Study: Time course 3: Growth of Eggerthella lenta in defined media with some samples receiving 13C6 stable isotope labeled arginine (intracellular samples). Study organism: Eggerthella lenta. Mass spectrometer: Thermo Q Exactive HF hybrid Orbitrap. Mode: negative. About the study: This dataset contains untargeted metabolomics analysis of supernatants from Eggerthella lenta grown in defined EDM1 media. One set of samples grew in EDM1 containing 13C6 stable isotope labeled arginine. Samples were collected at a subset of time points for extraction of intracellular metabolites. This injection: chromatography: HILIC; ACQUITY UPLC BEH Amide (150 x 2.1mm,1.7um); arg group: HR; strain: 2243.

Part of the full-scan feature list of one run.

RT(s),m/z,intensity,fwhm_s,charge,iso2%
493,389.0063,1.5e4,5,-,-
493,213.0736,1.5e4,5,-,-
493,286.0262,1.4e4,3,-,-
493,188.9417,1.9e5,7,1,-
493,130.0510,1.4e5,8,-,-
493,114.9341,1.0e5,38,-,-
493,185.9475,8.4e4,7,-,-
493,257.9689,7.7e4,8,-,-
493,189.9404,6.1e4,7,-,-
493,118.9269,5.6e4,64,-,-
493,201.9733,5.2e4,5,-,-
493,249.9422,4.8e4,5,-,-
493,143.9521,4.8e4,6,-,-
493,90.9886,4.5e4,10,-,-
493,207.9471,3.6e4,8,-,-
493,338.0374,3.4e4,5,-,-
493,178.0067,3.2e4,8,-,-
493,149.0455,3.2e4,5,-,-
493,61.9796,2.9e4,8,-,-
493,296.9616,2.9e4,3,-,-
493,288.9900,2.6e4,5,-,-
493,267.9529,2.4e4,8,-,-
493,244.0884,2.4e4,5,-,-
493,156.0125,1.7e4,35,-,-
493,212.0200,1.7e4,6,-,-
493,354.0239,1.7e4,5,-,-
493,85.0044,1.5e4,29,-,-
494,90.9874,5.3e4,18,-,-
494,171.9470,4.2e4,51,-,-
494,221.9029,3.6e4,7,-,-
494,88.0041,3.0e4,36,-,-
494,358.0085,2.5e4,5,-,-
494,144.8926,2.1e4,3,-,-
494,247.9902,2.1e4,7,-,-
494,271.0162,1.9e4,3,-,-
494,204.9321,1.8e4,4,-,-
494,223.9005,1.7e4,6,-,-
495,144.9562,2.2e4,6,-,-
495,249.9226,2.0e4,10,-,-
495,89.0245,1.9e5,19,-,-
495,263.9816,4.1e4,10,-,-
495,143.9156,2.1e4,31,-,-
495,331.9692,2.0e4,6,-,-
495,312.9563,2.0e4,5,-,-
495,265.9816,1.8e4,4,-,-
495,137.0244,1.7e4,43,-,-
495,142.9818,1.4e4,42,-,-
495,189.9971,1.4e4,10,-,-
496,159.0776,6.0e4,3,-,-
496,160.0809,5.5e4,4,-,-
496,316.9094,4.3e4,6,-,-
496,206.9060,1.5e4,4,-,-
497,367.9069,1.6e4,19,-,-
498,353.9510,1.6e4,5,-,-
498,91.0002,1.4e4,4,-,-
499,273.8913,7.6e4,20,-,-
499,219.9553,6.4e4,4,-,-
499,156.9473,3.4e4,4,-,-
499,260.9586,3.0e4,3,-,-
499,240.8711,2.1e4,20,-,-
499,331.0755,2.0e4,4,-,-
499,237.8713,1.7e4,19,-,-
500,173.0932,1.8e5,3,-,-
500,278.0353,1.6e5,3,-,-
500,177.1067,1.3e5,3,-,-
500,136.0994,1.1e5,3,-,-
500,105.0194,1.0e5,4,-,-
500,379.2096,7.6e4,3,-,-
500,314.0852,6.9e4,4,-,-
500,319.0381,5.4e4,3,-,-
500,261.0327,4.3e4,2,-,-
500,236.0686,4.0e4,4,-,-
500,298.0691,4.0e4,4,-,-
500,324.0405,3.8e4,4,-,-
500,319.1503,3.7e4,3,-,-
500,318.0279,3.0e4,4,-,-
500,276.0873,2.8e4,3,-,-
500,392.0281,2.7e4,4,-,-
500,179.1070,2.0e4,4,-,-
500,382.0728,1.8e4,4,-,-
500,91.0002,1.8e4,6,-,-
500,245.0944,1.7e4,3,-,-
500,241.0810,1.5e4,3,-,-
500,258.0711,1.5e4,4,-,-
501,245.1144,5.3e4,3,-,-
501,135.8948,3.3e4,20,-,-
501,238.8702,1.9e4,20,-,-
502,130.0510,1.4e5,10,-,-
502,136.8917,7.9e4,16,-,-
502,197.9632,5.4e4,12,-,-
502,387.1149,3.6e4,4,-,-
502,404.1049,3.6e4,4,-,-
502,148.9702,2.1e4,14,-,-
502,98.9491,2.1e4,36,-,-
502,178.9033,1.9e4,14,-,-
502,274.8912,1.8e4,11,-,-
502,239.9033,1.7e4,13,-,-
502,349.8675,1.6e4,17,-,-
502,234.8724,1.6e4,21,-,-
502,159.8869,1.5e4,13,-,-
502,256.8466,1.5e4,18,-,-
503,129.9758,1.5e5,8,-,-
503,201.9062,5.7e4,23,-,-
503,136.8631,2.4e4,17,-,-
503,144.8930,1.9e4,4,-,-
503,112.9646,1.7e4,10,-,-
504,113.9263,1.4e5,13,-,-
504,163.8975,8.4e4,20,-,-
504,91.0200,4.9e4,8,-,-
504,91.0076,1.7e4,7,-,-
504,148.9188,1.6e4,27,-,-
504,214.8799,5.4e4,13,-,-
504,267.8482,2.0e4,10,-,-
504,325.8625,1.9e4,11,-,-
505,319.1060,2.0e5,3,-,-
505,299.9193,7.5e4,37,1,-
505,255.8224,7.4e4,7,-,-
505,339.0812,7.3e4,4,-,-
505,340.0846,6.9e4,4,-,-
505,418.0280,4.3e4,3,-,-
505,417.0247,4.2e4,3,-,-
505,325.0172,3.4e4,4,-,-
505,199.8512,3.2e4,19,-,-
505,153.8686,2.7e4,11,-,-
505,259.8163,2.7e4,7,-,-
505,317.8305,2.5e4,9,-,-
505,440.0099,2.1e4,3,-,-
505,439.0064,2.0e4,3,-,-
505,169.8341,1.4e4,6,-,-
505,407.0687,1.4e4,3,-,-
506,215.8769,8.5e4,13,-,-
506,257.8194,7.1e4,7,-,-
506,315.8336,3.6e4,8,-,-
506,187.8611,3.5e4,11,-,-
506,189.8581,2.2e4,10,-,-
506,219.8455,2.1e4,10,-,-
506,216.8769,1.4e4,16,-,-
506,221.8426,1.4e4,9,-,-
507,89.0245,1.7e5,8,-,-
507,177.9032,9.3e4,19,-,-
507,265.8511,3.0e4,10,-,-
507,155.8657,2.1e4,11,-,-
507,162.8392,2.0e4,13,-,-
507,225.8975,1.5e4,13,-,-
507,386.8418,1.5e4,9,-,-
507,132.8679,7.8e4,15,-,-
507,192.9288,5.4e4,15,-,-
507,134.8652,4.6e4,19,-,-
507,326.9036,4.5e4,12,-,-
507,115.8973,4.3e4,25,-,-
507,180.9731,4.3e4,16,-,-
507,192.9002,2.6e4,13,-,-
507,285.9088,2.3e4,14,-,-
507,170.8333,1.9e4,10,-,-
507,260.9164,1.8e4,12,-,-
507,264.8822,1.7e4,12,-,-
507,332.8698,1.6e4,11,-,-
507,115.9264,1.6e4,8,-,-
507,128.0717,1.4e4,26,-,-
507,197.8900,1.4e4,13,-,-
508,101.9338,1.3e5,4,-,-
508,164.9571,6.0e4,15,-,-
508,248.9606,4.2e4,11,-,-
508,207.9187,3.6e4,11,-,-
508,188.9334,2.8e4,24,-,-
508,160.8421,2.7e4,13,-,-
508,194.9244,2.5e4,13,-,-
508,294.8312,2.5e4,11,-,-
508,232.9447,2.1e4,7,-,-
508,316.9480,1.9e4,9,-,-
508,328.9042,1.7e4,10,-,-
508,136.9098,1.5e4,11,-,-
508,168.8364,1.4e4,10,-,-
508,243.8996,1.4e4,4,-,-
509,258.9160,6.0e4,12,-,-
509,161.9137,3.5e4,19,-,-
509,180.8997,3.3e4,12,-,-
509,165.8945,3.1e4,19,-,-
509,229.9011,2.9e4,8,-,-
509,394.8911,2.6e4,11,-,-
509,115.9158,1.6e4,7,-,-
509,170.8710,1.6e4,10,-,-
509,196.8773,1.5e4,12,-,-
510,164.0388,1.4e5,5,1,-
510,90.9876,5.3e4,13,-,-
510,232.0263,3.8e4,4,-,-
510,196.8948,3.7e4,16,-,-
510,102.9569,3.2e4,11,-,-
510,335.8914,2.9e4,19,-,-
510,174.9562,2.7e4,23,-,-
510,104.9539,1.4e4,13,-,-
510,115.9255,2.4e4,15,-,-
510,212.0172,1.5e4,36,-,-
510,116.9341,1.4e4,7,-,-
511,119.9076,2.7e4,21,-,-
511,285.9827,2.0e4,4,-,-
511,233.1547,1.6e4,15,-,-
511,147.0001,1.5e4,7,-,-
511,349.0245,1.4e4,3,-,-
511,359.9831,1.4e4,3,-,-
512,213.0495,2.3e5,4,-,-
512,99.9259,2.2e5,6,-,-
512,214.0528,1.6e5,4,-,-
512,230.0395,1.2e5,4,-,-
512,223.9087,8.5e4,20,-,-
512,231.0430,7.0e4,4,-,-
512,314.1167,6.3e4,3,-,-
512,244.9870,5.7e4,4,-,-
512,281.0368,5.1e4,4,-,-
512,127.0513,5.0e4,3,-,-
512,313.1132,4.4e4,3,-,-
512,265.0209,3.8e4,4,-,-
512,331.9957,3.7e4,4,-,-
512,282.0403,3.3e4,3,-,-
512,245.9904,3.2e4,4,-,-
512,290.9926,3.2e4,3,-,-
512,128.0547,3.1e4,4,-,-
512,200.9972,3.1e4,4,-,-
512,203.0207,2.8e4,4,-,-
512,227.9847,2.7e4,4,-,-
512,284.9798,2.6e4,4,-,-
512,266.0243,2.6e4,3,-,-
512,182.9866,2.3e4,4,-,-
512,91.0071,2.2e4,4,-,-
512,228.9878,2.2e4,3,-,-
512,147.9271,2.2e4,50,-,-
512,358.9799,2.0e4,3,-,-
512,291.9959,1.9e4,3,-,-
512,141.0306,1.8e4,24,-,-
512,224.9087,1.8e4,20,-,-
512,204.0240,1.6e4,3,-,-
512,243.0390,1.6e4,5,-,-
512,382.1040,1.6e4,3,-,-
512,247.9902,1.6e4,9,-,-
513,140.9862,3.4e4,46,-,-
513,159.9392,2.1e4,21,-,-
513,146.9233,2.1e4,5,-,-
514,272.0866,6.4e4,3,-,-
514,86.0248,3.1e4,4,-,-
514,221.9029,3.0e4,5,-,-
514,350.0284,1.7e4,6,-,-
515,117.9287,2.1e5,24,-,-
515,167.9795,1.4e5,3,-,-
515,186.9340,7.9e4,9,-,-
515,181.0926,3.8e4,6,-,-
515,273.0899,3.6e4,4,-,-
515,149.0455,2.0e4,6,-,-
515,91.0002,1.7e4,6,-,-
515,180.0893,1.6e4,5,-,-
515,203.9604,2.0e5,6,1,-
515,299.0475,1.6e5,4,1,-
515,159.9707,1.4e5,4,-,-
515,217.0638,1.4e5,3,-,-
515,211.9896,1.1e5,3,-,-
515,290.9690,1.1e5,4,1,-
515,262.9977,1.0e5,4,-,-
515,350.0062,1.0e5,4,-,-
515,367.0334,1.0e5,4,-,-
515,223.9943,1.0e5,6,-,-
515,72.0091,9.3e4,4,-,-
515,341.9998,9.1e4,3,-,-
515,240.0104,8.8e4,7,-,-
515,141.9601,8.5e4,4,-,-
515,298.9741,8.0e4,4,-,-
515,209.0781,7.3e4,2,-,-
515,231.9993,6.6e4,5,-,-
515,376.9903,6.4e4,5,-,-
515,242.9689,5.9e4,4,-,-
515,243.9532,5.8e4,7,-,-
515,105.0323,5.3e4,4,-,-
515,231.9182,5.0e4,9,-,-
515,436.0276,4.7e4,4,-,-
515,193.9313,4.7e4,7,-,-
515,231.9427,3.9e4,11,-,-
515,247.0340,3.8e4,4,-,-
515,78.9591,3.4e4,11,-,-
515,163.9911,3.4e4,6,-,-
515,147.0299,3.2e4,5,-,-
515,411.9828,3.2e4,3,-,-
515,312.9512,3.2e4,6,-,-
515,304.0006,3.2e4,3,-,-
515,389.0143,2.8e4,4,-,-
515,216.0674,2.8e4,3,-,-
515,259.9948,2.8e4,4,-,-
515,370.0405,2.8e4,4,-,-
515,312.9988,2.6e4,5,-,-
515,189.9459,2.4e4,10,-,-
515,258.9792,2.3e4,5,-,-
515,360.9746,2.3e4,4,-,-
515,391.8713,2.3e4,7,-,-
515,100.9530,2.1e4,10,-,-
515,165.0193,2.0e4,4,-,-
515,504.0153,1.9e4,5,-,-
515,198.9580,1.9e4,4,-,-
515,359.9681,1.7e4,5,-,-
515,426.0725,1.7e4,4,-,-
515,114.9493,1.6e4,4,-,-
515,290.0370,1.5e4,3,-,-
515,61.2413,1.5e4,3,-,-
515,301.9372,1.4e4,6,-,-
515,234.9347,1.4e4,11,-,-
515,435.0219,1.4e4,4,-,-
516,161.9940,9.6e4,6,-,-
516,382.0210,8.3e4,4,-,-
516,383.0243,7.4e4,4,1,-
516,368.0401,5.5e4,4,-,-
516,202.0124,5.1e4,4,-,-
516,203.9368,4.0e4,9,-,-
516,297.9665,3.2e4,4,-,-
516,330.9849,2.6e4,5,-,-
516,438.0283,2.5e4,4,-,-
516,184.9635,2.2e4,4,-,-
516,300.9719,2.0e4,5,-,-
516,231.9494,1.8e4,8,-,-
516,187.9891,1.8e4,9,-,-
516,257.0005,1.6e4,5,-,-
516,132.0303,1.6e4,7,-,-
516,264.9978,1.6e4,4,-,-
516,187.9967,1.4e4,5,-,-
516,195.9286,1.4e4,5,-,-
516,131.0826,1.4e4,5,-,-
517,142.9440,3.4e4,9,-,-
517,291.9818,3.3e4,6,-,-
517,230.9407,2.2e4,6,-,-
517,325.9931,1.5e4,5,-,-
517,307.0077,1.4e4,6,-,-
518,187.9576,3.7e4,6,-,-
518,249.9660,2.2e4,7,-,-
518,329.9773,2.1e4,5,-,-
518,274.9739,1.4e4,4,-,-
518,282.9459,1.4e4,6,-,-
518,115.9250,1.8e4,5,-,-
518,237.8975,1.6e4,6,-,-
518,229.9082,1.5e4,7,-,-
519,316.9095,3.2e4,4,-,-
519,181.9473,2.9e4,16,-,-
519,307.9977,2.6e4,7,-,-
519,271.9480,2.3e4,4,-,-
519,146.9986,2.1e4,4,-,-
519,317.9530,1.8e4,3,-,-
519,102.9569,1.5e4,3,-,-
520,134.8947,2.0e5,5,-,-
520,213.8800,1.4e5,3,-,-
520,129.9758,6.9e4,3,-,-
520,177.9032,6.6e4,4,-,-
520,163.8975,6.2e4,4,-,-
520,136.8917,5.6e4,5,-,-
520,201.9062,5.5e4,5,-,-
520,215.8769,5.4e4,3,-,-
520,273.8913,5.2e4,4,-,-
520,223.9087,4.6e4,4,-,-
520,131.0462,3.3e4,3,-,-
520,161.9137,3.1e4,6,-,-
520,134.8652,2.7e4,6,-,-
520,165.8945,2.2e4,3,-,-
520,91.0072,2.1e4,6,-,-
520,184.9161,1.9e4,3,-,-
520,143.9156,1.7e4,7,-,-
520,153.8686,1.6e4,4,-,-
520,216.9287,1.4e4,15,-,-
521,248.9221,2.0e5,8,1,-
521,231.0237,1.1e5,3,-,-
521,214.0335,9.9e4,4,-,-
521,215.0369,5.7e4,4,-,-
521,168.0279,4.0e4,5,-,-
521,204.9322,1.9e4,7,-,-
521,354.9617,1.7e4,3,-,-
522,233.9301,2.1e5,5,-,-
522,348.0221,1.7e5,3,-,-
522,188.9417,1.7e5,5,-,-
522,338.0668,1.7e5,3,1,-
522,347.0189,1.1e5,3,-,-
522,337.0634,9.8e4,3,-,-
522,244.0229,9.0e4,3,-,-
522,266.0049,8.9e4,3,-,-
522,185.9474,7.0e4,7,-,-
522,267.0082,6.3e4,3,-,-
522,245.0262,6.1e4,3,-,-
522,157.9314,5.6e4,7,-,-
522,370.0039,5.4e4,3,-,-
522,148.0463,4.5e4,3,-,-
522,142.9442,4.1e4,7,-,-
522,189.9403,4.1e4,14,-,-
522,369.0007,3.8e4,3,-,-
522,285.9639,3.3e4,3,-,-
522,169.0314,3.2e4,3,-,-
522,143.9521,3.0e4,4,-,-
522,485.1202,2.8e4,3,-,-
522,184.9787,2.7e4,3,-,-
522,128.0097,2.1e4,5,-,-
522,145.0508,1.9e4,9,-,-
522,212.0205,1.7e4,16,-,-
523,151.0627,8.8e4,4,-,-
523,148.0506,7.9e4,4,-,-
523,390.8707,6.4e4,14,-,-
523,360.0487,2.2e4,3,-,-
523,128.0082,1.8e4,5,-,-
523,212.1309,1.6e4,41,-,-
524,328.1654,1.7e5,2,-,-
524,326.1585,9.9e4,4,-,-
